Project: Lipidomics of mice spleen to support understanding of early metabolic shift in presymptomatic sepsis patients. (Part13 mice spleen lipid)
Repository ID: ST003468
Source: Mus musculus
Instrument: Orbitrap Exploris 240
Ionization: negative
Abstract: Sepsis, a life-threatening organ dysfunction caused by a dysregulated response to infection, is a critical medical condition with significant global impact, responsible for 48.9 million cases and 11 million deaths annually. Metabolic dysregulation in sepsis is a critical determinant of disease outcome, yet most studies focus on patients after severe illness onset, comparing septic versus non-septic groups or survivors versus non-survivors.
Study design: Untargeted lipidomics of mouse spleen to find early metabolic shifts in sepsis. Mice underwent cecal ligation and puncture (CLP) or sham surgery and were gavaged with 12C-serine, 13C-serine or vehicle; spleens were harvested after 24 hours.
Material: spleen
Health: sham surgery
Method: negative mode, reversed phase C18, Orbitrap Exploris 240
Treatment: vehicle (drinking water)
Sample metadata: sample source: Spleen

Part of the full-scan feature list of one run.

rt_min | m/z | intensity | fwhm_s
14.16 | 1241.235 | 3.8e5 | 3
14.16 | 219.845 | 2.2e5 | 11
14.18 | 521.083 | 7.8e5 | 4
14.18 | 1364.212 | 3.0e5 | 3
14.18 | 611.132 | 2.4e5 | 6
14.18 | 1284.197 | 2.0e5 | 3
14.18 | 1254.219 | 1.9e5 | 4
14.18 | 806.607 | 1.8e5 | 3
14.18 | 1271.238 | 1.8e5 | 6
14.19 | 1143.207 | 4.3e5 | 6
14.19 | 1145.206 | 4.0e5 | 3
14.19 | 1071.167 | 2.1e5 | 3
14.20 | 1266.229 | 1.1e6 | 12
14.20 | 1400.183 | 8.7e5 | 5
14.20 | 1101.190 | 6.7e5 | 8
14.20 | 1145.095 | 5.4e5 | 8
14.20 | 1475.123 | 3.2e5 | 9
14.20 | 888.669 | 2.4e5 | 3
14.20 | 1012.131 | 2.1e5 | 2
14.20 | 1018.741 | 1.9e5 | 3
14.21 | 1190.235 | 1.3e6 | 4
14.21 | 1416.148 | 5.5e5 | 4
14.21 | 299.044 | 5.1e5 | 3
14.21 | 1335.305 | 5.1e5 | 3
14.21 | 758.607 | 4.1e5 | 5
14.21 | 1334.306 | 2.7e5 | 5
14.21 | 288.936 | 2.6e5 | 10
14.21 | 1438.165 | 2.4e5 | 5
14.21 | 1191.099 | 1.7e5 | 6
14.22 | 241.057 | 1.5e6 | 3
14.22 | 1025.251 | 1.3e6 | 3
14.22 | 1353.191 | 1.0e6 | 14
14.22 | 1347.325 | 1.0e6 | 3
14.22 | 203.087 | 8.9e5 | 5
14.22 | 1099.272 | 8.5e5 | 3
14.22 | 298.046 | 7.9e5 | 3
14.22 | 789.144 | 7.2e5 | 4
14.22 | 1324.113 | 6.2e5 | 5
14.22 | 1322.537 | 6.1e5 | 3
14.22 | 678.604 | 4.6e5 | 4
14.22 | 203.074 | 4.4e5 | 3
14.22 | 1430.118 | 3.7e5 | 20
14.22 | 952.234 | 3.7e5 | 4
14.22 | 1428.116 | 3.6e5 | 19
14.22 | 951.232 | 3.5e5 | 3
14.22 | 671.099 | 2.9e5 | 4
14.22 | 201.071 | 2.7e5 | 3
14.22 | 1357.295 | 2.7e5 | 4
14.22 | 1434.318 | 2.5e5 | 3
14.22 | 729.177 | 2.3e5 | 5
14.22 | 330.838 | 2.2e5 | 3
14.22 | 1009.131 | 2.1e5 | 7
14.22 | 330.588 | 2.1e5 | 3
14.22 | 1473.123 | 1.8e5 | 7
14.22 | 1355.300 | 1.8e5 | 5
14.22 | 1329.209 | 1.7e5 | 5
14.22 | 1418.239 | 1.7e5 | 5
14.22 | 1039.216 | 1.6e5 | 10
14.23 | 927.677 | 9.8e5 | 5
14.23 | 445.084 | 6.0e5 | 4
14.23 | 1337.270 | 5.2e5 | 5
14.23 | 1129.264 | 4.7e5 | 5
14.23 | 995.664 | 4.3e5 | 5
14.23 | 446.085 | 2.9e5 | 3
14.23 | 989.648 | 2.5e5 | 3
14.23 | 1442.180 | 2.2e5 | 14
14.23 | 1041.211 | 2.2e5 | 7
14.23 | 1376.248 | 2.0e5 | 6
14.23 | 1266.141 | 1.6e5 | 5
14.24 | 461.116 | 4.7e5 | 7
14.24 | 507.121 | 3.2e5 | 7
14.24 | 849.661 | 2.0e5 | 6
14.24 | 1063.652 | 1.9e5 | 4
14.24 | 917.650 | 1.7e5 | 5
14.25 | 1410.215 | 1.1e6 | 7
14.25 | 1420.247 | 6.8e5 | 7
14.25 | 1462.204 | 3.7e5 | 23
14.25 | 1243.244 | 1.9e5 | 8
14.26 | 1353.315 | 2.3e5 | 8
14.26 | 221.025 | 2.3e5 | 15
14.26 | 817.158 | 1.8e5 | 8
14.27 | 893.155 | 7.4e5 | 6
14.27 | 1162.163 | 6.3e5 | 5
14.27 | 685.543 | 5.7e5 | 3
14.27 | 1444.249 | 3.2e5 | 5
14.27 | 1431.121 | 2.7e5 | 19
14.27 | 757.504 | 2.4e5 | 3
14.27 | 1427.115 | 2.4e5 | 15
14.27 | 758.370 | 2.3e5 | 3
14.27 | 1254.215 | 2.2e5 | 7
14.27 | 595.100 | 2.2e5 | 9
14.27 | 1443.236 | 2.0e5 | 3
14.27 | 1325.203 | 2.0e5 | 10
14.27 | 210.950 | 1.7e5 | 11
14.28 | 1356.189 | 1.1e6 | 14
14.28 | 1364.209 | 6.8e5 | 11
14.28 | 1361.209 | 6.5e5 | 7
14.28 | 1414.151 | 4.3e5 | 9
14.28 | 1429.115 | 4.1e5 | 14
14.28 | 1144.206 | 3.5e5 | 5
14.28 | 1366.206 | 2.2e5 | 16
14.28 | 1418.151 | 2.0e5 | 14
14.30 | 1265.228 | 9.2e5 | 12
14.30 | 1326.199 | 2.7e5 | 7
14.30 | 938.684 | 2.2e5 | 4
14.30 | 1240.141 | 1.6e5 | 7
14.31 | 803.105 | 3.1e5 | 8
14.31 | 1185.325 | 1.8e5 | 3
14.31 | 711.559 | 1.6e5 | 4
14.32 | 1257.288 | 9.4e5 | 4
14.32 | 1276.213 | 6.3e5 | 4
14.32 | 1258.152 | 3.4e5 | 5
14.32 | 1288.247 | 2.5e5 | 3
14.32 | 1256.147 | 2.0e5 | 4
14.32 | 1481.143 | 2.0e5 | 14
14.33 | 1268.177 | 1.0e6 | 3
14.34 | 1308.276 | 2.8e5 | 5
14.35 | 1307.274 | 1.9e5 | 7
14.35 | 1485.141 | 1.6e5 | 10
14.37 | 1353.315 | 2.0e5 | 3
14.37 | 914.688 | 1.9e5 | 4
14.38 | 771.478 | 6.9e5 | 4
14.38 | 781.507 | 6.5e5 | 4
14.38 | 791.536 | 4.7e5 | 4
14.38 | 1344.162 | 3.8e5 | 9
14.38 | 806.595 | 3.7e5 | 3
14.38 | 1347.158 | 3.6e5 | 8
14.38 | 1385.273 | 2.2e5 | 3
14.38 | 1454.259 | 1.9e5 | 5
14.38 | 1330.208 | 1.9e5 | 3
14.38 | 219.845 | 1.8e5 | 7
14.38 | 646.613 | 1.7e5 | 3
14.39 | 705.597 | 7.1e5 | 4
14.39 | 1421.174 | 6.2e5 | 8
14.39 | 1413.147 | 2.7e5 | 10
14.39 | 762.578 | 2.2e5 | 3
14.39 | 800.617 | 1.8e5 | 3
14.40 | 1371.162 | 4.1e5 | 12
14.40 | 734.591 | 2.9e5 | 3
14.40 | 1357.281 | 1.9e5 | 10
14.42 | 846.659 | 1.1e6 | 4
14.42 | 924.674 | 9.4e5 | 4
14.42 | 656.575 | 7.0e5 | 3
14.42 | 1397.233 | 5.6e5 | 11
14.42 | 873.676 | 5.3e5 | 3
14.42 | 1343.161 | 3.4e5 | 8
14.42 | 992.661 | 3.0e5 | 4
14.42 | 1348.155 | 2.2e5 | 15
14.42 | 1374.167 | 1.7e5 | 14
14.43 | 1303.240 | 4.9e5 | 7
14.43 | 1301.245 | 4.1e5 | 5
14.43 | 1223.226 | 2.3e5 | 4
14.44 | 1097.200 | 1.4e6 | 4
14.44 | 1187.251 | 1.3e6 | 5
14.44 | 1486.232 | 1.0e6 | 7
14.44 | 1223.130 | 3.9e5 | 11
14.44 | 1269.228 | 1.7e5 | 9
14.45 | 1193.233 | 3.9e5 | 5
14.45 | 745.138 | 3.2e5 | 7
14.45 | 1443.242 | 2.3e5 | 6
14.45 | 1263.142 | 1.7e5 | 17
14.46 | 240.059 | 1.5e6 | 4
14.46 | 241.056 | 1.2e6 | 3
14.46 | 387.097 | 1.2e6 | 3
14.46 | 1463.331 | 1.2e6 | 5
14.46 | 1099.272 | 8.7e5 | 3
14.46 | 966.194 | 8.3e5 | 5
14.46 | 965.194 | 7.9e5 | 5
14.46 | 1421.346 | 7.3e5 | 4
14.46 | 1367.147 | 5.3e5 | 18
14.46 | 1396.574 | 4.5e5 | 3
14.46 | 1396.122 | 4.5e5 | 3
14.46 | 298.047 | 3.7e5 | 3
14.46 | 1173.289 | 3.6e5 | 3
14.46 | 1494.262 | 3.4e5 | 5
14.46 | 1025.248 | 3.3e5 | 3
14.46 | 1313.180 | 3.3e5 | 3
14.46 | 1408.323 | 3.1e5 | 4
14.46 | 876.146 | 3.1e5 | 5
14.46 | 299.044 | 3.1e5 | 3
14.46 | 803.196 | 2.4e5 | 3
14.46 | 1264.140 | 2.2e5 | 14
14.46 | 877.215 | 2.1e5 | 4
14.46 | 582.880 | 1.9e5 | 10
14.46 | 952.236 | 1.9e5 | 4
14.46 | 372.901 | 1.9e5 | 8
14.46 | 201.071 | 1.6e5 | 4
14.46 | 300.902 | 1.6e5 | 31
14.47 | 1474.206 | 5.9e5 | 7
14.47 | 203.087 | 4.8e5 | 6
14.47 | 1396.528 | 3.8e5 | 3
14.47 | 1268.232 | 2.5e5 | 9
14.47 | 1431.322 | 2.2e5 | 3
14.47 | 609.557 | 1.9e5 | 6
14.47 | 1429.327 | 1.8e5 | 4
14.47 | 203.074 | 1.7e5 | 7
14.47 | 368.889 | 1.6e5 | 70
14.48 | 1233.257 | 1.0e6 | 6
14.48 | 1475.210 | 9.0e5 | 7
14.48 | 1457.202 | 6.2e5 | 20
14.48 | 1341.264 | 5.4e5 | 6
14.49 | 1487.230 | 8.5e5 | 7
14.49 | 1484.235 | 6.2e5 | 7
14.50 | 709.610 | 1.8e5 | 3
14.55 | 1285.194 | 9.0e5 | 10
14.55 | 1361.207 | 8.1e5 | 7
14.55 | 1283.194 | 5.5e5 | 11
14.55 | 1384.108 | 3.2e5 | 4
14.55 | 1382.110 | 2.2e5 | 4
14.55 | 219.845 | 1.8e5 | 9
14.55 | 1306.200 | 1.7e5 | 3
14.56 | 1312.206 | 7.0e5 | 9
14.56 | 1444.078 | 1.6e5 | 5
14.57 | 684.607 | 3.0e5 | 4
14.58 | 694.635 | 8.5e5 | 4
14.58 | 711.625 | 2.0e5 | 4
14.59 | 1233.257 | 1.4e6 | 5
14.59 | 1332.172 | 4.6e5 | 5
14.59 | 1115.212 | 2.7e5 | 8
14.59 | 1330.173 | 2.5e5 | 5
14.60 | 1331.305 | 7.0e5 | 5
14.60 | 1340.194 | 6.2e5 | 4
14.60 | 1350.233 | 4.9e5 | 5
14.60 | 1028.160 | 2.3e5 | 10
14.60 | 1427.337 | 2.0e5 | 4
14.61 | 1342.193 | 1.1e6 | 5
14.61 | 1025.161 | 3.9e5 | 10
14.61 | 1383.297 | 2.3e5 | 4
14.61 | 1360.263 | 1.8e5 | 3
14.61 | 1381.303 | 1.7e5 | 4
14.62 | 1098.201 | 8.9e5 | 7
14.62 | 1097.201 | 8.1e5 | 6
14.62 | 1225.226 | 4.6e5 | 6
14.62 | 748.402 | 2.3e5 | 4
14.62 | 1102.198 | 1.8e5 | 5
14.63 | 1301.244 | 5.0e5 | 7
14.63 | 1223.228 | 3.2e5 | 6
14.67 | 680.620 | 1.0e6 | 3
14.67 | 670.591 | 2.6e5 | 4
14.68 | 1293.225 | 1.4e6 | 4
14.68 | 202.079 | 1.3e6 | 4
14.68 | 242.943 | 8.2e5 | 93
14.68 | 1253.215 | 5.6e5 | 34
14.68 | 378.918 | 4.6e5 | 82
14.68 | 310.931 | 4.6e5 | 88
14.68 | 1248.305 | 2.6e5 | 3
14.68 | 951.233 | 2.5e5 | 4
14.68 | 1471.562 | 2.5e5 | 3
14.68 | 1100.274 | 1.8e5 | 4
14.68 | 1428.117 | 1.7e5 | 15
14.69 | 240.059 | 9.5e5 | 3
14.69 | 241.056 | 7.6e5 | 3
14.69 | 1173.289 | 7.4e5 | 4
14.69 | 387.097 | 5.3e5 | 3
14.69 | 304.914 | 4.0e5 | 15
14.69 | 298.047 | 3.7e5 | 3
14.69 | 203.087 | 3.7e5 | 4
14.69 | 1471.609 | 3.5e5 | 3
14.69 | 877.215 | 2.9e5 | 4
14.69 | 1470.122 | 2.8e5 | 3
14.69 | 226.966 | 2.3e5 | 44
14.69 | 1482.343 | 2.3e5 | 4
14.69 | 299.044 | 2.2e5 | 4
14.69 | 1495.362 | 1.9e5 | 4
14.69 | 362.941 | 1.8e5 | 38
14.69 | 508.876 | 1.8e5 | 15
14.69 | 1473.120 | 1.8e5 | 4
14.69 | 294.953 | 1.6e5 | 64
14.69 | 1099.273 | 1.6e5 | 4
14.70 | 1312.184 | 4.6e5 | 3
14.72 | 743.138 | 1.1e6 | 7
14.74 | 1374.248 | 1.6e5 | 7
14.75 | 1452.262 | 2.7e5 | 8
14.75 | 1298.169 | 2.5e5 | 3
14.75 | 1306.206 | 2.0e5 | 3
14.75 | 1451.262 | 1.8e5 | 8
14.75 | 1287.281 | 1.8e5 | 3
14.76 | 1435.211 | 2.6e5 | 22
14.76 | 1499.158 | 2.2e5 | 14
14.78 | 784.403 | 2.4e5 | 5
14.78 | 1404.234 | 1.7e5 | 15
14.79 | 713.574 | 4.3e5 | 4
14.79 | 794.431 | 1.7e5 | 4
14.79 | 371.901 | 1.6e5 | 24
14.80 | 1434.213 | 1.6e5 | 20
14.81 | 1173.289 | 3.5e5 | 5
14.81 | 219.845 | 1.9e5 | 8
14.81 | 261.892 | 1.6e5 | 7
14.82 | 1174.290 | 4.3e5 | 3
14.83 | 1301.245 | 5.4e5 | 7
14.83 | 1225.227 | 4.7e5 | 5
14.83 | 803.105 | 2.1e5 | 7
14.84 | 1099.200 | 1.1e6 | 7
14.84 | 1416.223 | 1.0e6 | 3
14.84 | 1097.201 | 9.3e5 | 7
14.84 | 1414.226 | 5.1e5 | 3
14.84 | 1405.325 | 4.5e5 | 3
14.84 | 1223.227 | 3.5e5 | 5
14.84 | 1406.193 | 3.2e5 | 3
14.84 | 1424.253 | 3.0e5 | 3
14.84 | 876.145 | 2.5e5 | 7
14.84 | 875.144 | 2.5e5 | 7
14.84 | 1405.199 | 2.1e5 | 3
14.85 | 1312.207 | 4.1e5 | 10
14.85 | 1284.194 | 3.6e5 | 5
14.86 | 1085.128 | 5.3e5 | 6
14.86 | 1369.149 | 5.1e5 | 10
14.86 | 1116.212 | 1.6e5 | 9
14.87 | 1026.162 | 3.5e5 | 9
14.87 | 804.106 | 1.9e5 | 7
14.87 | 1372.148 | 1.7e5 | 4
14.88 | 1252.216 | 1.1e6 | 33
14.88 | 1254.215 | 2.5e5 | 5
14.88 | 1025.250 | 1.6e5 | 4
14.89 | 224.027 | 1.2e6 | 3
14.89 | 297.047 | 1.2e6 | 3
14.89 | 225.025 | 8.9e5 | 3
14.89 | 240.058 | 3.1e5 | 3
14.89 | 241.056 | 2.7e5 | 3
14.89 | 298.047 | 2.3e5 | 3
14.89 | 1026.252 | 2.0e5 | 3
14.89 | 1322.329 | 1.9e5 | 3
14.89 | 951.233 | 1.8e5 | 4
14.89 | 299.044 | 1.6e5 | 3
14.91 | 1337.268 | 1.2e6 | 15
14.91 | 1440.193 | 4.6e5 | 21
14.92 | 684.606 | 4.3e5 | 4
14.92 | 1439.193 | 3.2e5 | 22
14.92 | 711.625 | 2.5e5 | 4
14.92 | 1444.184 | 1.8e5 | 21
14.95 | 1375.246 | 1.7e5 | 9
14.96 | 219.845 | 2.0e5 | 9
14.96 | 1454.261 | 2.0e5 | 10
14.96 | 1451.262 | 1.7e5 | 9
14.97 | 1302.245 | 3.1e5 | 5
14.97 | 1224.228 | 1.8e5 | 5
14.97 | 1241.278 | 1.7e5 | 4
14.98 | 461.116 | 2.8e5 | 5
14.99 | 1372.196 | 2.4e5 | 3
14.99 | 1373.181 | 2.1e5 | 3
15.00 | 1380.226 | 1.8e5 | 25
15.03 | 261.892 | 1.6e5 | 8
15.07 | 743.139 | 7.0e5 | 9
15.08 | 239.060 | 1.4e6 | 4
15.08 | 313.078 | 1.0e6 | 4
15.08 | 224.027 | 7.6e5 | 4
15.08 | 297.047 | 7.0e5 | 4
15.08 | 225.025 | 6.0e5 | 3
15.08 | 1277.301 | 2.6e5 | 11
15.08 | 240.059 | 2.0e5 | 4
15.17 | 1471.961 | 6.8e5 | 7
15.17 | 261.892 | 2.1e5 | 7
15.18 | 1421.949 | 9.1e5 | 4
15.18 | 1443.932 | 2.6e5 | 5
15.21 | 219.845 | 2.8e5 | 7
15.21 | 221.842 | 1.8e5 | 7
15.21 | 502.138 | 1.6e5 | 7
15.23 | 1469.946 | 9.3e5 | 4
15.24 | 723.478 | 1.6e5 | 5
15.26 | 239.060 | 9.7e5 | 4
15.26 | 313.078 | 6.4e5 | 4
15.26 | 224.027 | 5.4e5 | 4
15.26 | 297.047 | 4.7e5 | 4
15.26 | 225.025 | 4.3e5 | 4
15.30 | 1473.979 | 7.3e5 | 4
15.38 | 219.845 | 1.9e5 | 7
15.38 | 261.892 | 1.7e5 | 7
15.42 | 1423.964 | 4.1e5 | 5
15.43 | 239.060 | 6.5e5 | 4
15.43 | 313.078 | 4.0e5 | 4
15.43 | 224.027 | 3.6e5 | 3
15.43 | 297.047 | 2.7e5 | 4
15.43 | 225.025 | 2.6e5 | 3
15.46 | 1471.962 | 5.0e5 | 5
15.49 | 1475.995 | 7.0e5 | 5
15.58 | 224.027 | 1.9e5 | 3
15.59 | 223.028 | 1.4e6 | 3
15.59 | 297.047 | 1.6e5 | 3
15.66 | 1425.980 | 1.6e5 | 6
15.67 | 1451.995 | 6.9e5 | 5
15.67 | 1473.977 | 2.0e5 | 5
15.71 | 1478.010 | 3.4e5 | 5
15.74 | 223.028 | 8.6e5 | 4
15.88 | 223.028 | 6.6e5 | 4
16.01 | 223.028 | 4.1e5 | 4
16.18 | 205.840 | 1.8e5 | 13
16.44 | 219.845 | 2.0e5 | 70
16.44 | 207.837 | 1.9e5 | 51
16.87 | 491.359 | 1.6e5 | 13
19.21 | 261.892 | 2.2e5 | 283
20.37 | 231.932 | 2.3e5 | 184
20.47 | 265.951 | 2.1e5 | 166
20.58 | 401.925 | 1.7e5 | 153
20.62 | 238.932 | 3.0e5 | 245
20.86 | 333.938 | 2.4e5 | 180
20.96 | 367.906 | 2.6e5 | 132
20.97 | 374.906 | 2.4e5 | 114
20.98 | 306.919 | 3.5e5 | 205
20.98 | 442.894 | 2.5e5 | 103
21.00 | 578.869 | 3.1e5 | 41
